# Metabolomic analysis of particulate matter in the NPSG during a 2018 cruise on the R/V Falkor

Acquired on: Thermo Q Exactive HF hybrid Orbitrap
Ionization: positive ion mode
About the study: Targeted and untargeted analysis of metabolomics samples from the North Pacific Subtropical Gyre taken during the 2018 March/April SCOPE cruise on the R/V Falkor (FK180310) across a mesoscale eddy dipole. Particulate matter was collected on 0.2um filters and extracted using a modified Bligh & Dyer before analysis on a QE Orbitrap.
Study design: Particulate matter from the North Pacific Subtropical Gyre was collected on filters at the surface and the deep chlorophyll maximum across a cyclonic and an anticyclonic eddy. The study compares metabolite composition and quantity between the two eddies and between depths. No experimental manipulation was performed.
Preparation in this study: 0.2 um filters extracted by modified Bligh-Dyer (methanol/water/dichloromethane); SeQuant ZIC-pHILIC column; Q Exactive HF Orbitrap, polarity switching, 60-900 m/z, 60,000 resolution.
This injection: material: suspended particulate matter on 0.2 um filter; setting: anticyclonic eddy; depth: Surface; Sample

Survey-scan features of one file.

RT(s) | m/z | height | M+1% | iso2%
2 | 61.029 | 1.8e6 | - | -
5 | 74.097 | 7.4e7 | 5 | -
5 | 88.076 | 5.1e6 | - | -
5 | 72.081 | 2.6e6 | - | -
5 | 114.092 | 2.3e6 | 8 | -
5 | 101.071 | 1.6e6 | - | -
5 | 96.081 | 1.6e6 | - | -
5 | 113.071 | 1.2e6 | - | -
5 | 124.041 | 1.1e6 | - | -
5 | 85.077 | 1.1e6 | - | -
5 | 140.082 | 1.0e6 | - | -
5 | 125.071 | 7.9e5 | - | -
5 | 163.098 | 7.8e5 | - | -
5 | 108.056 | 7.2e5 | - | -
5 | 70.066 | 7.0e5 | - | -
5 | 100.113 | 6.8e5 | - | -
5 | 98.097 | 6.7e5 | - | -
5 | 152.082 | 6.7e5 | - | -
5 | 111.056 | 6.2e5 | - | -
5 | 116.107 | 5.7e5 | - | -
5 | 86.061 | 5.2e5 | - | -
5 | 95.061 | 4.9e5 | - | -
5 | 117.066 | 4.7e5 | - | -
5 | 232.120 | 2.9e5 | - | -
5 | 87.056 | 2.8e5 | - | -
5 | 101.025 | 2.7e5 | - | -
5 | 89.035 | 2.5e5 | - | -
7 | 124.087 | 8.0e6 | - | -
7 | 84.056 | 7.6e6 | - | -
7 | 98.072 | 2.5e6 | - | -
7 | 99.056 | 1.7e6 | - | -
7 | 126.066 | 1.5e6 | - | -
7 | 112.051 | 1.2e6 | - | -
7 | 81.045 | 6.4e5 | - | -
7 | 231.116 | 4.3e5 | - | -
7 | 60.045 | 3.1e5 | - | -
8 | 128.954 | 1.1e7 | - | -
8 | 168.946 | 8.8e5 | - | -
8 | 89.108 | 8.3e5 | - | -
8 | 306.191 | 8.3e5 | - | -
8 | 234.918 | 8.2e5 | - | -
8 | 324.202 | 7.5e5 | - | -
8 | 290.196 | 5.1e5 | - | -
8 | 294.191 | 4.5e5 | - | -
8 | 276.181 | 4.3e5 | - | -
8 | 334.223 | 4.1e5 | - | -
8 | 80.050 | 4.0e5 | - | -
8 | 408.260 | 3.4e5 | - | -
8 | 308.207 | 3.4e5 | - | -
8 | 115.051 | 3.0e5 | - | -
8 | 292.212 | 2.4e5 | - | -
10 | 122.097 | 5.1e6 | 9 | -
10 | 282.279 | 4.3e5 | - | -
18 | 296.046 | 6.4e6 | - | -
18 | 341.104 | 9.4e5 | - | -
18 | 320.207 | 5.5e5 | - | -
42 | 135.102 | 7.5e5 | - | -
43 | 149.117 | 2.6e5 | - | -
71 | 272.970 | 2.6e5 | - | -
99 | 255.159 | 2.8e5 | - | -
99 | 217.107 | 2.5e5 | - | -
106 | 172.133 | 3.8e5 | - | -
108 | 226.180 | 5.1e5 | 15 | -
108 | 244.191 | 3.5e5 | - | -
108 | 388.254 | 2.8e5 | - | -
110 | 344.228 | 4.6e5 | 16 | -
113 | 300.202 | 5.4e5 | - | -
113 | 283.175 | 2.7e5 | - | -
118 | 239.149 | 6.2e5 | - | -
118 | 256.175 | 2.4e5 | - | -
118 | 111.092 | 1.4e6 | - | -
118 | 115.076 | 7.0e5 | - | -
118 | 98.072 | 6.7e5 | - | -
118 | 97.077 | 6.2e5 | - | -
118 | 113.108 | 5.5e5 | - | -
118 | 99.045 | 5.1e5 | - | -
118 | 113.060 | 4.6e5 | - | -
118 | 103.087 | 3.8e5 | - | -
118 | 140.082 | 3.6e5 | - | -
118 | 99.092 | 3.3e5 | - | -
118 | 89.072 | 2.9e5 | - | -
118 | 127.087 | 2.8e5 | - | -
120 | 100.076 | 1.1e6 | - | -
120 | 109.102 | 6.6e5 | - | -
121 | 195.123 | 9.7e5 | - | -
121 | 137.096 | 5.7e5 | - | -
121 | 155.107 | 4.0e5 | - | -
122 | 169.086 | 1.3e6 | 11 | -
122 | 183.102 | 9.1e5 | 11 | -
122 | 95.086 | 8.9e5 | - | -
122 | 114.092 | 8.4e5 | - | -
122 | 118.065 | 7.3e5 | - | -
122 | 109.065 | 6.6e5 | 8 | -
122 | 227.128 | 6.3e5 | 14 | -
122 | 139.075 | 6.0e5 | - | -
122 | 121.101 | 5.7e5 | 10 | -
122 | 141.091 | 4.1e5 | - | -
122 | 179.107 | 3.5e5 | - | -
122 | 127.076 | 3.3e5 | - | -
122 | 167.107 | 3.2e5 | - | -
122 | 308.170 | 2.9e5 | - | -
122 | 286.128 | 2.5e5 | - | -
123 | 138.091 | 5.5e6 | 9 | -
123 | 239.139 | 6.8e5 | - | -
123 | 199.097 | 2.7e5 | - | -
123 | 264.144 | 2.5e5 | - | -
124 | 202.180 | 4.6e5 | - | -
124 | 185.081 | 3.2e5 | - | -
125 | 155.070 | 2.7e5 | - | -
127 | 152.071 | 1.9e6 | 8 | -
130 | 130.086 | 3.1e5 | - | -
130 | 151.097 | 2.8e5 | - | -
133 | 165.091 | 4.1e5 | - | -
133 | 119.086 | 2.8e5 | - | -
134 | 124.076 | 3.8e5 | - | -
137 | 124.041 | 6.7e5 | - | -
137 | 182.118 | 6.1e5 | 10 | -
142 | 312.041 | 1.4e6 | - | -
142 | 188.128 | 2.5e5 | - | -
145 | 260.113 | 1.5e6 | 12 | -
148 | 123.056 | 3.5e5 | - | -
177 | 146.980 | 1.6e6 | - | -
177 | 235.913 | 4.2e5 | - | -
178 | 233.915 | 4.4e5 | - | -
180 | 144.982 | 3.6e6 | - | -
181 | 355.935 | 4.0e5 | - | -
183 | 353.936 | 9.8e5 | - | -
183 | 139.050 | 3.0e5 | - | -
184 | 121.040 | 4.2e5 | - | -
187 | 153.074 | 1.7e6 | 7 | -
189 | 171.084 | 2.6e6 | 8 | -
191 | 124.040 | 8.3e5 | 7 | -
191 | 214.065 | 3.3e5 | - | -
202 | 87.092 | 3.3e5 | - | -
212 | 268.104 | 2.1e6 | 11 | -
228 | 139.053 | 5.4e5 | - | -
229 | 136.062 | 5.4e6 | 6 | -
229 | 388.037 | 6.8e5 | - | -
229 | 138.056 | 3.9e7 | 5 | -
229 | 137.059 | 6.3e5 | - | -
232 | 181.122 | 3.5e5 | - | -
242 | 181.102 | 6.1e5 | - | -
243 | 196.083 | 3.2e5 | - | -
256 | 120.081 | 6.1e5 | 9 | -
257 | 166.086 | 7.3e5 | 10 | -
262 | 123.081 | 2.8e6 | - | -
262 | 87.092 | 1.8e6 | - | -
262 | 97.065 | 1.6e6 | - | -
262 | 111.092 | 7.8e5 | - | -
262 | 101.071 | 4.8e5 | - | -
262 | 98.072 | 4.7e5 | - | -
262 | 97.077 | 4.5e5 | - | -
262 | 113.108 | 4.3e5 | - | -
262 | 126.066 | 3.3e5 | - | -
262 | 140.082 | 2.5e5 | - | -
264 | 154.053 | 6.5e5 | - | -
271 | 174.022 | 6.4e5 | 8 | -
275 | 186.113 | 2.8e5 | - | -
285 | 137.046 | 1.2e6 | 6 | -
290 | 112.051 | 1.8e6 | 5 | -
297 | 144.102 | 3.0e6 | 8 | -
303 | 206.139 | 4.8e5 | - | -
304 | 132.102 | 6.2e6 | 6 | -
309 | 157.097 | 6.9e5 | - | -
309 | 151.144 | 3.8e5 | - | -
309 | 401.125 | 3.5e5 | - | -
311 | 76.076 | 2.0e7 | 3 | -
316 | 162.113 | 7.1e5 | 8 | -
321 | 116.052 | 2.9e5 | - | -
322 | 117.049 | 1.2e7 | 2 | 2
322 | 112.051 | 2.3e6 | 5 | -
322 | 233.090 | 4.6e5 | - | -
322 | 127.073 | 2.9e5 | - | -
322 | 339.345 | 2.7e5 | - | -
322 | 184.064 | 2.5e5 | - | -
322 | 130.159 | 2.4e5 | - | -
326 | 92.037 | 1.1e6 | - | -
328 | 181.012 | 3.6e7 | - | -
329 | 180.008 | 7.6e5 | - | -
332 | 179.005 | 1.4e6 | - | -
332 | 182.015 | 1.1e6 | 13 | -
332 | 336.202 | 6.5e5 | - | -
332 | 334.186 | 5.1e5 | - | -
332 | 112.076 | 5.0e5 | - | -
332 | 211.133 | 4.5e5 | - | -
332 | 171.102 | 4.0e5 | - | -
332 | 276.196 | 2.7e5 | - | -
332 | 215.128 | 2.7e5 | - | -
332 | 276.144 | 2.7e5 | - | -
333 | 348.202 | 2.6e5 | - | -
334 | 83.061 | 1.8e6 | - | -
334 | 204.123 | 6.1e5 | - | -
334 | 153.091 | 4.5e5 | - | -
334 | 304.176 | 3.0e5 | - | -
334 | 235.913 | 2.9e5 | - | -
334 | 392.228 | 2.8e5 | - | -
334 | 195.138 | 3.3e5 | - | -
334 | 86.097 | 2.6e5 | - | -
334 | 87.094 | 2.5e5 | - | -
335 | 90.092 | 3.3e5 | - | -
337 | 111.081 | 1.2e6 | - | -
337 | 133.099 | 5.5e5 | - | -
337 | 125.096 | 3.9e5 | - | -
337 | 123.117 | 3.2e5 | - | -
337 | 233.915 | 3.1e5 | - | -
338 | 318.191 | 4.3e5 | - | -
338 | 243.123 | 2.5e5 | - | -
342 | 338.342 | 1.1e6 | - | -
342 | 123.097 | 6.8e5 | - | -
342 | 278.160 | 4.3e5 | - | -
342 | 322.186 | 3.5e5 | - | -
342 | 292.176 | 3.4e5 | - | -
342 | 127.076 | 3.1e5 | - | -
343 | 118.087 | 1.5e8 | 6 | -
343 | 124.100 | 2.4e7 | - | -
343 | 125.060 | 3.1e5 | - | -
343 | 378.213 | 3.1e5 | 22 | -
344 | 119.084 | 5.2e5 | - | -
344 | 141.066 | 4.6e5 | - | -
344 | 164.057 | 2.8e5 | - | -
345 | 290.160 | 3.8e5 | - | -
345 | 197.117 | 2.7e5 | - | -
346 | 193.123 | 2.6e5 | - | -
347 | 139.112 | 3.0e5 | - | -
353 | 137.046 | 3.2e5 | - | -
354 | 141.031 | 3.7e5 | - | -
354 | 136.051 | 3.0e5 | - | -
354 | 118.123 | 2.7e5 | - | -
355 | 153.077 | 1.3e6 | - | -
361 | 139.143 | 2.6e5 | - | -
369 | 160.097 | 1.7e6 | 7 | -
372 | 347.145 | 6.6e5 | - | -
376 | 138.055 | 1.1e7 | 8 | -
380 | 225.079 | 2.5e5 | - | -
385 | 186.113 | 3.2e5 | - | -
390 | 175.108 | 9.4e5 | 8 | -
390 | 112.051 | 5.4e5 | - | -
391 | 185.092 | 5.8e5 | 10 | -
391 | 158.081 | 4.1e5 | - | -
391 | 139.050 | 3.5e5 | - | -
394 | 170.118 | 7.3e5 | - | -
395 | 209.085 | 7.5e5 | 8 | -
395 | 285.145 | 7.4e5 | - | -
398 | 152.057 | 1.6e7 | 5 | 1
398 | 162.113 | 7.9e6 | 7 | -
398 | 174.039 | 1.5e6 | 6 | -
398 | 177.036 | 7.7e5 | - | -
398 | 168.066 | 6.3e5 | - | -
399 | 155.054 | 8.2e6 | 4 | -
399 | 153.054 | 4.0e5 | - | -
399 | 213.110 | 2.6e5 | - | -
407 | 148.097 | 2.9e6 | 7 | -
407 | 236.149 | 2.4e6 | 10 | -
407 | 104.071 | 1.2e6 | - | -
407 | 146.118 | 4.3e5 | - | -
412 | 180.102 | 1.1e6 | 10 | -
412 | 173.092 | 4.8e5 | - | -
413 | 121.032 | 2.2e7 | 4 | 5
413 | 165.058 | 4.4e6 | 5 | 5
413 | 147.048 | 2.5e6 | 7 | 5
413 | 168.069 | 2.9e5 | - | -
414 | 160.097 | 4.5e6 | - | -
414 | 166.086 | 3.2e5 | - | -
415 | 62.061 | 4.8e6 | - | -
415 | 72.082 | 3.1e5 | - | -
417 | 161.100 | 3.7e5 | - | -
418 | 166.073 | 6.4e5 | - | -
420 | 80.132 | 3.6e5 | - | -
421 | 126.137 | 9.1e5 | 7 | -
423 | 191.074 | 3.2e5 | - | -
427 | 122.082 | 2.2e6 | 5 | -
427 | 181.031 | 4.7e5 | - | -
431 | 97.992 | 4.7e5 | - | -
436 | 155.082 | 7.2e6 | 8 | -
437 | 178.108 | 3.1e5 | - | -
441 | 223.064 | 3.2e5 | - | -
444 | 158.118 | 3.1e5 | - | -
445 | 118.087 | 8.1e6 | 5 | -
445 | 87.092 | 4.4e6 | - | -
445 | 152.071 | 1.4e6 | - | -
445 | 101.071 | 1.4e6 | - | -
445 | 138.055 | 9.7e5 | - | -
445 | 111.092 | 8.7e5 | - | -
445 | 171.113 | 8.4e5 | - | -
445 | 98.072 | 7.5e5 | - | -
445 | 75.056 | 6.8e5 | - | -
445 | 89.072 | 4.5e5 | - | -
445 | 97.077 | 4.5e5 | - | -
445 | 113.108 | 4.0e5 | - | -
445 | 127.087 | 3.6e5 | - | -
445 | 113.071 | 3.2e5 | - | -
445 | 140.082 | 3.1e5 | - | -
445 | 194.118 | 2.9e5 | - | -
445 | 367.094 | 2.7e5 | - | -
446 | 70.066 | 3.9e5 | - | -
447 | 116.071 | 3.5e6 | 5 | -
447 | 77.110 | 3.9e5 | - | -
448 | 207.069 | 4.4e5 | - | -
448 | 123.115 | 4.0e6 | 6 | -
448 | 122.109 | 9.5e5 | - | -
449 | 246.097 | 9.0e5 | - | -
449 | 186.954 | 4.6e5 | - | -
449 | 184.956 | 4.4e5 | - | -
452 | 227.981 | 1.1e6 | - | -
453 | 164.067 | 4.9e6 | - | -
453 | 225.983 | 9.8e5 | - | -
453 | 139.018 | 6.1e5 | - | -
457 | 166.065 | 7.2e5 | - | -
457 | 165.068 | 5.2e5 | - | -
458 | 141.051 | 1.8e6 | - | -
458 | 124.041 | 1.4e6 | - | -
458 | 82.014 | 5.9e5 | - | -
458 | 166.046 | 4.6e5 | 13 | -
458 | 144.102 | 1.8e6 | 7 | -
458 | 124.044 | 4.7e5 | - | -
458 | 143.049 | 2.4e5 | - | -
461 | 123.041 | 1.1e7 | - | -
461 | 125.038 | 1.6e6 | - | -
461 | 100.025 | 4.0e5 | 15 | -
467 | 161.063 | 3.2e5 | - | -
468 | 61.040 | 1.0e6 | - | -
469 | 223.977 | 2.7e5 | - | -
469 | 250.988 | 1.1e7 | 2 | -
469 | 143.082 | 1.4e6 | 6 | -
469 | 268.015 | 8.3e5 | - | -
469 | 265.004 | 8.3e5 | - | -
470 | 166.086 | 6.3e5 | 10 | -
472 | 94.546 | 2.7e5 | - | -
473 | 132.102 | 2.7e7 | 7 | -
478 | 160.097 | 1.0e6 | 9 | -
488 | 136.047 | 7.8e5 | - | -
490 | 63.027 | 4.8e5 | - | -
490 | 61.040 | 7.4e5 | - | -
490 | 97.065 | 7.3e5 | - | -
492 | 135.047 | 9.9e7 | 6 | 5
493 | 162.113 | 3.5e6 | 8 | -
493 | 271.129 | 6.2e5 | - | -
494 | 146.118 | 3.3e6 | 8 | -
495 | 179.074 | 4.5e6 | 8 | 5
495 | 757.017 | 2.9e5 | - | -
496 | 193.090 | 2.2e6 | 10 | 5
496 | 129.066 | 2.1e6 | - | -
496 | 92.037 | 7.6e5 | - | -
496 | 131.070 | 6.9e5 | 7 | -
496 | 137.052 | 3.6e5 | - | -
503 | 759.014 | 2.6e5 | - | -
503 | 118.087 | 9.6e6 | 6 | -
503 | 132.102 | 6.7e6 | 6 | -
503 | 87.092 | 6.6e6 | - | -
503 | 212.095 | 3.0e6 | 8 | -
503 | 111.092 | 1.9e6 | - | -
503 | 138.055 | 1.2e6 | - | -
503 | 113.108 | 1.2e6 | - | -
503 | 97.077 | 9.2e5 | - | -
503 | 152.057 | 8.8e5 | - | -
503 | 98.072 | 8.5e5 | - | -
503 | 97.065 | 8.3e5 | - | -
503 | 129.103 | 7.9e5 | - | -
503 | 75.056 | 6.0e5 | - | -
503 | 127.087 | 6.0e5 | - | -
503 | 140.082 | 5.5e5 | - | -
503 | 99.056 | 4.8e5 | - | -
503 | 109.076 | 4.8e5 | - | -
503 | 115.087 | 4.7e5 | - | -
503 | 144.102 | 4.6e5 | - | -
503 | 89.072 | 4.2e5 | - | -
503 | 110.072 | 3.7e5 | - | -
503 | 126.066 | 3.5e5 | - | -
503 | 165.058 | 3.5e5 | - | -
503 | 117.103 | 3.2e5 | - | -
503 | 101.108 | 2.8e5 | - | -
503 | 122.072 | 2.8e5 | - | -
503 | 148.097 | 2.6e5 | - | -
503 | 95.061 | 2.4e5 | - | -
511 | 246.097 | 1.4e6 | 12 | -
515 | 236.149 | 2.7e6 | 11 | -
521 | 134.081 | 2.8e5 | - | -
527 | 259.129 | 8.9e5 | 13 | -
527 | 149.063 | 5.0e5 | 7 | -
528 | 94.546 | 2.5e5 | - | -
533 | 289.139 | 3.5e5 | 13 | -
538 | 329.134 | 2.9e5 | - | -
539 | 176.128 | 1.0e6 | 8 | -
539 | 135.048 | 1.0e7 | - | -
539 | 87.092 | 6.1e6 | - | -
539 | 118.087 | 3.6e6 | 6 | -
539 | 132.102 | 2.0e6 | - | -
539 | 111.092 | 1.3e6 | - | -
539 | 103.087 | 7.0e5 | - | -
539 | 97.077 | 6.7e5 | - | -
539 | 113.108 | 6.1e5 | - | -
539 | 129.102 | 5.9e5 | - | -
539 | 179.074 | 4.6e5 | - | -
539 | 127.087 | 4.2e5 | - | -
539 | 115.087 | 4.2e5 | - | -
539 | 98.072 | 4.0e5 | - | -
539 | 75.056 | 3.8e5 | - | -
539 | 99.056 | 3.0e5 | - | -
539 | 101.108 | 2.7e5 | - | -
539 | 128.118 | 2.7e5 | - | -
